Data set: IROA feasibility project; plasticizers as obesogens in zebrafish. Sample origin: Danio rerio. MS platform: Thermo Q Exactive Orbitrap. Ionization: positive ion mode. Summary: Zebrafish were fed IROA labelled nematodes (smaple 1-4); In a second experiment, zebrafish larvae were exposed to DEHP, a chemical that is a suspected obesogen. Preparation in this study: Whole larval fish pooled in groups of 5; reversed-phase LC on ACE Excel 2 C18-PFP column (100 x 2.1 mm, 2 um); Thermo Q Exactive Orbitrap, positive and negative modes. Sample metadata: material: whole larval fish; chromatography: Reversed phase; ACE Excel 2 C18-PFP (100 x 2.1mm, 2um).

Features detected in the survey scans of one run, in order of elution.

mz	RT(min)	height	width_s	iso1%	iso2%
253.140	8.09	9.0e4	2	11	-
309.131	8.09	8.3e4	4	18	-
160.096	8.09	6.3e4	2	-	-
166.116	8.09	5.9e4	2	-	-
103.037	8.09	4.3e4	12	-	-
271.115	8.10	1.6e5	2	11	-
269.135	8.10	1.4e5	3	13	-
287.088	8.10	4.5e4	2	-	-
253.104	8.11	6.2e4	2	-	-
127.111	8.11	8.7e4	5	-	-
520.332	8.11	7.3e4	2	24	-
109.101	8.11	7.1e4	7	-	-
76.030	8.11	6.7e4	1	-	-
102.008	8.11	4.7e4	2	-	-
173.080	8.12	9.4e4	2	-	-
111.522	8.12	7.2e4	49	-	-
147.100	8.12	6.8e4	3	-	-
83.536	8.12	9.4e4	8	-	-
108.536	8.12	9.5e4	2	-	-
229.129	8.12	8.3e4	2	-	-
163.062	8.12	7.1e4	2	-	-
145.085	8.12	4.9e4	2	-	-
341.157	8.12	4.6e4	6	-	-
274.138	8.12	4.4e4	2	-	-
97.029	8.12	4.4e4	2	-	-
229.140	8.13	3.6e5	2	-	-
329.157	8.13	3.1e5	2	20	-
174.110	8.13	2.3e5	2	-	-
111.541	8.13	2.3e5	3	-	-
152.108	8.13	1.9e5	2	-	-
230.138	8.13	1.6e5	2	-	-
281.136	8.13	1.4e5	2	17	-
171.089	8.13	1.4e5	2	-	-
144.081	8.13	1.3e5	2	-	-
226.127	8.13	1.2e5	2	-	-
176.126	8.13	1.2e5	2	-	-
297.129	8.13	1.1e5	3	-	-
75.030	8.13	9.2e4	2	-	-
100.529	8.13	8.1e4	3	-	-
183.575	8.13	7.7e4	2	-	-
312.085	8.13	7.4e4	2	-	-
182.108	8.13	7.1e4	2	-	-
113.036	8.13	6.7e4	3	-	-
125.096	8.13	6.4e4	3	-	-
199.136	8.13	4.3e4	2	-	-
172.067	8.13	4.2e4	2	-	-
183.141	8.13	2.6e5	2	-	-
174.570	8.13	1.1e5	2	-	-
77.999	8.13	6.6e4	10	-	-
345.131	8.13	5.7e4	3	15	-
108.518	8.13	4.7e4	3	-	-
99.557	8.13	4.7e4	4	-	-
180.122	8.13	4.2e4	2	-	-
90.507	8.14	7.0e4	8	-	-
269.171	8.14	4.3e4	3	-	-
234.133	8.15	4.8e4	4	-	-
172.096	8.15	4.4e4	3	-	-
330.203	8.16	7.5e4	3	17	-
299.089	8.16	6.5e4	2	-	-
83.038	8.16	5.6e4	3	-	-
169.086	8.17	2.0e5	5	11	-
283.115	8.17	1.7e5	2	13	-
73.532	8.17	7.5e4	9	-	-
83.517	8.17	6.5e4	5	-	-
191.068	8.17	5.3e4	3	-	-
90.505	8.18	9.1e4	5	-	-
309.130	8.18	8.1e4	3	-	-
256.129	8.18	1.5e5	3	-	-
248.111	8.19	6.7e4	3	23	-
90.548	8.19	1.1e5	16	-	-
166.086	8.19	5.4e4	3	-	-
102.061	8.20	6.9e4	8	-	-
267.120	8.20	2.5e5	2	15	-
262.165	8.20	5.1e4	2	-	-
245.137	8.20	4.4e4	2	-	-
283.093	8.20	4.2e4	2	-	-
91.528	8.21	4.6e4	23	-	-
234.133	8.21	4.4e4	2	-	-
89.507	8.21	2.1e5	10	-	-
564.360	8.21	4.6e4	2	-	-
223.093	8.22	4.9e4	2	-	-
278.159	8.22	4.2e4	2	-	-
211.094	8.23	3.0e5	2	10	-
329.157	8.23	1.2e5	2	18	-
77.998	8.23	5.7e4	6	-	-
341.156	8.23	4.3e4	3	-	-
123.040	8.23	5.9e4	139	-	-
83.536	8.24	8.6e4	2	-	-
269.135	8.24	1.8e5	2	16	-
170.118	8.24	1.8e5	2	11	-
188.128	8.24	1.4e5	2	11	-
210.110	8.24	6.3e4	2	-	-
70.514	8.24	5.0e4	13	-	-
83.037	8.25	7.5e4	4	-	-
129.091	8.25	5.4e4	9	-	-
242.149	8.26	1.3e5	2	-	-
91.524	8.26	1.3e5	25	-	-
172.096	8.26	9.1e4	3	-	-
178.117	8.26	8.3e4	2	-	-
83.536	8.26	8.1e4	2	-	-
83.517	8.26	7.5e4	7	-	-
234.132	8.26	6.8e4	2	16	-
313.162	8.27	1.1e5	2	15	-
299.088	8.27	6.6e4	2	-	-
168.065	8.28	1.2e5	3	-	-
265.104	8.28	1.2e5	2	12	-
295.114	8.28	1.1e5	2	18	-
90.503	8.28	1.1e5	18	-	-
102.006	8.28	6.9e4	15	-	-
90.507	8.29	6.9e4	5	-	-
297.130	8.29	4.9e4	2	-	-
227.128	8.29	4.2e4	2	-	-
202.144	8.30	1.3e5	2	-	-
83.536	8.30	9.3e4	3	-	-
70.514	8.31	4.7e4	1	-	-
281.100	8.31	5.2e4	2	-	-
70.514	8.32	5.4e4	3	-	-
73.532	8.32	7.3e4	17	-	-
231.153	8.33	8.3e4	2	-	-
230.150	8.33	6.2e4	2	-	-
287.088	8.34	8.1e4	2	11	-
83.517	8.34	8.0e4	4	-	-
231.122	8.34	5.5e4	3	-	-
82.022	8.35	2.0e5	13	-	-
152.947	8.35	5.7e4	22	-	-
94.521	8.35	4.9e4	50	-	-
192.102	8.35	1.5e5	2	13	-
77.998	8.35	6.2e4	30	-	-
236.110	8.35	5.4e4	2	-	-
244.129	8.35	1.1e5	2	-	-
313.162	8.36	1.1e5	2	16	-
137.132	8.36	1.6e5	5	14	-
283.151	8.36	9.2e4	2	12	-
213.111	8.36	5.3e4	8	-	-
90.549	8.37	1.1e5	12	-	-
269.135	8.37	9.8e4	4	-	-
309.130	8.37	8.8e4	2	14	-
89.507	8.37	2.0e5	5	-	-
102.060	8.37	6.8e4	7	-	-
209.115	8.39	1.4e5	4	9	-
311.146	8.39	4.6e4	7	-	-
255.943	8.39	4.4e4	22	-	-
283.115	8.39	1.2e5	2	10	-
265.104	8.39	9.9e4	5	13	-
83.536	8.39	8.5e4	5	-	-
169.122	8.39	6.2e4	5	-	-
299.089	8.39	5.0e4	2	-	-
278.159	8.39	6.6e4	2	-	-
151.112	8.39	6.3e4	4	-	-
311.088	8.40	1.3e5	3	17	9
235.093	8.40	9.4e4	7	13	-
70.514	8.40	5.6e4	15	-	-
197.070	8.40	4.2e4	3	-	-
290.159	8.40	1.2e5	3	14	-
273.133	8.41	5.6e4	3	-	-
172.133	8.41	5.1e4	13	-	-
187.097	8.42	5.8e4	3	-	-
251.185	8.42	1.4e5	4	14	-
228.133	8.42	9.8e4	3	-	-
216.133	8.42	7.0e4	2	-	-
273.167	8.43	1.7e5	4	17	-
168.109	8.43	1.3e5	2	26	-
220.115	8.43	6.6e4	2	-	-
150.127	8.43	5.0e4	6	-	-
287.088	8.43	1.1e5	2	17	-
91.524	8.44	1.1e5	4	-	-
181.122	8.44	5.9e4	2	-	-
232.121	8.44	5.6e4	2	26	-
180.080	8.44	5.6e4	3	-	-
297.130	8.44	5.0e4	3	-	-
244.129	8.44	1.2e5	2	-	-
236.130	8.45	8.1e4	2	-	-
82.022	8.45	2.0e5	7	-	-
90.505	8.45	8.3e4	5	-	-
83.517	8.45	7.6e4	9	-	-
353.156	8.45	6.0e4	3	-	-
89.507	8.46	2.0e5	2	-	-
153.578	8.46	1.1e5	2	19	-
133.566	8.46	5.8e4	2	-	-
112.551	8.46	4.3e4	2	-	-
179.109	8.46	2.6e5	2	5	-
142.070	8.46	1.2e5	2	-	-
121.557	8.46	1.1e5	2	-	-
167.104	8.46	8.6e4	2	-	-
130.562	8.46	6.0e4	2	-	-
171.088	8.46	5.3e4	2	-	-
169.076	8.46	4.2e4	2	-	-
169.086	8.47	1.6e5	10	-	-
123.049	8.48	1.3e5	1	-	-
131.533	8.48	4.7e4	1	-	-
90.503	8.49	8.3e4	3	-	-
236.110	8.49	6.2e4	2	-	-
236.130	8.49	4.2e4	2	-	-
318.049	8.50	1.1e5	3	8	-
128.107	8.50	5.3e4	13	-	-
385.219	8.50	1.2e5	2	18	-
459.255	8.50	1.2e5	2	28	-
129.509	8.50	7.5e4	3	-	-
229.141	8.50	7.4e4	8	-	-
70.028	8.50	6.6e4	2	-	-
